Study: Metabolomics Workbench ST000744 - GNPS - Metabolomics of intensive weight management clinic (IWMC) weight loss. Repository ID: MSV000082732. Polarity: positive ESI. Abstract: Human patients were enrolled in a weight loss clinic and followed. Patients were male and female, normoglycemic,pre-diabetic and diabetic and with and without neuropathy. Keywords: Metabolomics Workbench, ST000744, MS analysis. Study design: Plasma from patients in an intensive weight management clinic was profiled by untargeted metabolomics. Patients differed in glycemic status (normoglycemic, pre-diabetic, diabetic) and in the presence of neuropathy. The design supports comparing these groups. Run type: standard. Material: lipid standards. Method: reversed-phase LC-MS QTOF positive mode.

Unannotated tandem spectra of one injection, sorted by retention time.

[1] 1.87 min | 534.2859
DOMINANT: m/z 517.259,475.270
MAJOR: m/z 534.284,119.085
MINOR: m/z 474.268,263.128,397.197,329.296
TRACE: m/z 383.179,133.064

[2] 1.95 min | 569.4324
DOMINANT: m/z 511.359
MINOR: m/z 510.355,184.073,493.348
TRACE: m/z 185.076,104.107

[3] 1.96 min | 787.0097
DOMINANT: m/z 532.336
MAJOR: m/z 787.012,473.265
MINOR: m/z 533.337
TRACE: m/z 104.109,474.269

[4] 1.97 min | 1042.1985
DOMINANT: m/z 532.336,533.341
MAJOR: m/z 473.264
MINOR: m/z 474.268

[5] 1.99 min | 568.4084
DOMINANT: m/z 510.356
MINOR: m/z 568.410,184.073,492.347
TRACE: m/z 104.107

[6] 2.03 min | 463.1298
DOMINANT: m/z 281.051,223.063
MAJOR: m/z 297.082,355.070,371.102,207.032,463.131
MINOR: m/z 267.002,265.023,445.122

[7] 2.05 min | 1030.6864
DOMINANT: m/z 1030.690
MINOR: m/z 1019.703,532.340,104.107,1019.749,510.364
TRACE: m/z 1027.406,906.744,1019.656,510.344

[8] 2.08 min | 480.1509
DOMINANT: m/z 281.051,223.063,297.083,463.132
MAJOR: m/z 371.102,207.032,355.071
MINOR: m/z 480.157,445.124,266.999

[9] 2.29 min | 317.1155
DOMINANT: m/z 317.116
MAJOR: m/z 256.966
TRACE: m/z 88.114,214.957,98.980,257.030,258.244,257.958,59.062,274.974

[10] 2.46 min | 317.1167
DOMINANT: m/z 317.114
MAJOR: m/z 256.964
MINOR: m/z 98.976
TRACE: m/z 214.952,300.135,128.955,256.879,59.061,88.113,280.915

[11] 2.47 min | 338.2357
DOMINANT: m/z 59.062
MINOR: m/z 60.063,60.083,280.102
TRACE: m/z 256.962,296.954,303.174,149.024,321.184,279.090

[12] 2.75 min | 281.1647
DOMINANT: m/z 151.028,150.026
MAJOR: m/z 149.023,281.166
MINOR: m/z 207.092,206.089
TRACE: m/z 205.086,121.030,122.033,123.034

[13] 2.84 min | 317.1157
DOMINANT: m/z 317.115
MAJOR: m/z 256.964
TRACE: m/z 128.951,282.254,98.977,257.965,88.113,298.955,298.892,300.143

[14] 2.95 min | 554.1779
DOMINANT: m/z 371.101,355.069
MAJOR: m/z 554.176,223.063
MINOR: m/z 281.051,266.999,537.150,207.031,519.137,297.083

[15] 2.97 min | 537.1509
DOMINANT: m/z 371.099,355.072
MAJOR: m/z 281.052,267.001
MINOR: m/z 223.064,520.141,342.024,281.068,354.796,207.039

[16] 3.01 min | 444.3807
DOMINANT: m/z 444.382
MAJOR: m/z 59.062
MINOR: m/z 427.379
TRACE: m/z 185.120,324.225,427.286,309.213,409.286,329.299,315.259

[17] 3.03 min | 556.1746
DOMINANT: m/z 373.100,357.068
MAJOR: m/z 556.177,371.102,355.069
MINOR: m/z 372.102,539.149,223.062,283.049,356.075

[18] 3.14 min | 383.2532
DOMINANT: m/z 301.141,383.253
MAJOR: m/z 309.210
MINOR: m/z 323.226,365.322
TRACE: m/z 81.071,175.110,322.991,339.001,163.143

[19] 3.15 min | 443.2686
DOMINANT: m/z 443.266,309.210
MINOR: m/z 383.247
TRACE: m/z 327.222,323.220,308.231,408.256,365.240,131.002,301.129

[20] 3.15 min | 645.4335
DOMINANT: m/z 301.141
MAJOR: m/z 645.433
MINOR: m/z 367.281
TRACE: m/z 300.194,541.285,451.201

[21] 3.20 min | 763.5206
DOMINANT: m/z 763.514
MAJOR: m/z 727.539
MINOR: m/z 309.210,653.503,635.495,690.461,383.246,401.260,419.224
TRACE: m/z 616.424

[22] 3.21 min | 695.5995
DOMINANT: m/z 351.306
MAJOR: m/z 695.601,580.539

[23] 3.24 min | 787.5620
DOMINANT: m/z 787.561,443.267
MAJOR: m/z 727.538
MINOR: m/z 309.211,383.244,635.495
TRACE: m/z 401.258,653.497,653.517,475.302

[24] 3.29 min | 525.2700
DOMINANT: m/z 465.248,525.273
MINOR: m/z 443.248,391.206,405.216,480.971,213.000
TRACE: m/z 421.018,391.228,508.431

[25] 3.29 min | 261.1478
DOMINANT: m/z 98.974
MAJOR: m/z 140.002,159.999,160.034
MINOR: m/z 201.022,201.059,99.980,158.989,141.011,141.041

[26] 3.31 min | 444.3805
DOMINANT: m/z 444.377
MAJOR: m/z 59.062
MINOR: m/z 310.206,384.246,427.386,185.109,409.313
TRACE: m/z 309.201,403.255,88.114

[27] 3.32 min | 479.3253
DOMINANT: m/z 88.113,479.325
MAJOR: m/z 89.116
MINOR: m/z 59.062
TRACE: m/z 413.266,88.076,391.284,309.215,89.076

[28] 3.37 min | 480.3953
DOMINANT: m/z 480.395,88.113
MAJOR: m/z 89.116,167.992
MINOR: m/z 462.249,59.063,463.394
TRACE: m/z 421.276,60.064,90.117

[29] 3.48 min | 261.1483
DOMINANT: m/z 98.975
MAJOR: m/z 140.002,99.978,160.034,141.004,201.063,159.033
MINOR: m/z 160.000,158.997,201.021

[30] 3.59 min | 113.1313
DOMINANT: m/z 71.943,67.056,85.081

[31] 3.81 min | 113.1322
DOMINANT: m/z 71.943
MINOR: m/z 71.065,56.969,85.076,79.052,54.938
TRACE: m/z 83.061

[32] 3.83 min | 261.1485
DOMINANT: m/z 98.975
MAJOR: m/z 160.035,141.004,140.001,99.978
MINOR: m/z 158.997,201.067,159.031,220.094,201.021

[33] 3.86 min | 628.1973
DOMINANT: m/z 371.101,628.194,355.069
MAJOR: m/z 445.120,223.063
MINOR: m/z 266.999,281.051,341.017,429.088,593.157

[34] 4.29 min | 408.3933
DOMINANT: m/z 149.023,391.285
MINOR: m/z 167.034,279.159
TRACE: m/z 261.149,113.132,71.087,408.394,57.072,121.028

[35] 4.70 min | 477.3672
DOMINANT: m/z 477.370
MAJOR: m/z 59.062
TRACE: m/z 460.279,149.024,86.071,301.142,88.113,86.095

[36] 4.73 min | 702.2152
DOMINANT: m/z 702.214,371.101
MAJOR: m/z 355.070,445.120,429.088,341.017
MINOR: m/z 667.176,281.050,223.062,297.082

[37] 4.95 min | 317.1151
DOMINANT: m/z 317.115
MINOR: m/z 256.964
TRACE: m/z 128.954,98.975,258.245,282.247,102.091,300.199,300.278,86.102

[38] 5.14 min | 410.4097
DOMINANT: m/z 410.410,393.293
MAJOR: m/z 59.063,150.026,149.024,132.138,151.029
MINOR: m/z 281.169
TRACE: m/z 352.356,168.036

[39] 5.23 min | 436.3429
DOMINANT: m/z 436.343
MAJOR: m/z 377.125,419.318
MINOR: m/z 149.023,391.281,261.043,275.161,395.097
TRACE: m/z 167.034,127.150

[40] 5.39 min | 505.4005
DOMINANT: m/z 505.400
MAJOR: m/z 59.062,392.286
MINOR: m/z 174.115,446.296,487.393,261.964,150.027

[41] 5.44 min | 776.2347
DOMINANT: m/z 776.234
MAJOR: m/z 371.102,355.071
MINOR: m/z 445.121,429.089,741.194,503.106,281.051,341.018
TRACE: m/z 223.063

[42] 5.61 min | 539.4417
DOMINANT: m/z 539.442
MAJOR: m/z 59.062
MINOR: m/z 88.112,261.108,481.263,495.305,453.260
TRACE: m/z 252.121,413.258,301.149

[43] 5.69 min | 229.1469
DOMINANT: m/z 229.147,211.133,212.100,187.147,127.953
MAJOR: m/z 128.953,213.127,59.062,141.100,168.980

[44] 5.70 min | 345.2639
DOMINANT: m/z 285.167,328.083
MAJOR: m/z 262.978
MINOR: m/z 181.015,155.029,309.249,329.008,98.983,277.213,303.166

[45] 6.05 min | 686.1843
DOMINANT: m/z 686.183,355.070,391.285
MAJOR: m/z 371.102
MINOR: m/z 279.159,281.051,149.022,429.089,223.063,297.082

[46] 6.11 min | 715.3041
DOMINANT: m/z 184.069
MAJOR: m/z 71.065
MINOR: m/z 59.068

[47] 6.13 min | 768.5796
DOMINANT: m/z 768.568
MAJOR: m/z 739.583
MINOR: m/z 680.490,556.515,88.113,737.070,740.585
TRACE: m/z 737.563,573.398,579.556

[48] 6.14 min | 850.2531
DOMINANT: m/z 850.255
MAJOR: m/z 355.071,371.102
MINOR: m/z 445.119,815.213,429.091,281.052,341.019,503.106
TRACE: m/z 267.000

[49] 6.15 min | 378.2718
DOMINANT: m/z 378.273
MAJOR: m/z 369.271
MINOR: m/z 162.945,100.112,264.271,118.923
TRACE: m/z 222.018,256.969,257.968,369.754

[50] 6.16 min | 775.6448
DOMINANT: m/z 717.592
MAJOR: m/z 184.073
MINOR: m/z 775.646
TRACE: m/z 699.585

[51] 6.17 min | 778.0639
DOMINANT: m/z 719.600
MAJOR: m/z 778.069
MINOR: m/z 184.074,739.576,748.058,718.600,740.573
TRACE: m/z 720.601,747.561,680.500

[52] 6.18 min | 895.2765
DOMINANT: m/z 895.272
MINOR: m/z 740.567,739.586,59.061,886.529
TRACE: m/z 740.601,341.020,835.529,887.046,739.544

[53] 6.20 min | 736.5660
DOMINANT: m/z 736.562
MINOR: m/z 534.524
TRACE: m/z 707.022,516.506,516.526,696.464,469.807,707.520,294.276,294.287

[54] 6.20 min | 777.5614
DOMINANT: m/z 719.593
MINOR: m/z 718.593,184.074,777.563,739.573
TRACE: m/z 185.077,747.562,680.512,556.501,186.080

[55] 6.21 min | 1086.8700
DOMINANT: m/z 1086.865,717.583
MAJOR: m/z 739.566,184.072
MINOR: m/z 740.572,739.538,740.622,556.498,680.485
TRACE: m/z 739.598

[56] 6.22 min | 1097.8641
DOMINANT: m/z 739.572,1097.865
MINOR: m/z 680.506,740.593,740.562
TRACE: m/z 680.473,556.493,556.520,755.567,741.573

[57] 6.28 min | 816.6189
DOMINANT: m/z 758.573
MAJOR: m/z 816.613
MINOR: m/z 184.073

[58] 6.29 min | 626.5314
DOMINANT: m/z 609.508,626.535
MAJOR: m/z 309.242,327.253,295.229,277.217
MINOR: m/z 591.496
TRACE: m/z 165.123,445.115,185.120

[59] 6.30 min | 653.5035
DOMINANT: m/z 653.509
MINOR: m/z 59.064
TRACE: m/z 618.545,413.266,262.978,635.407,383.305,174.130

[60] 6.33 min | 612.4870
DOMINANT: m/z 612.484
MAJOR: m/z 539.394
MINOR: m/z 549.459,269.102,251.088,556.311,477.396,521.392,225.110,183.138
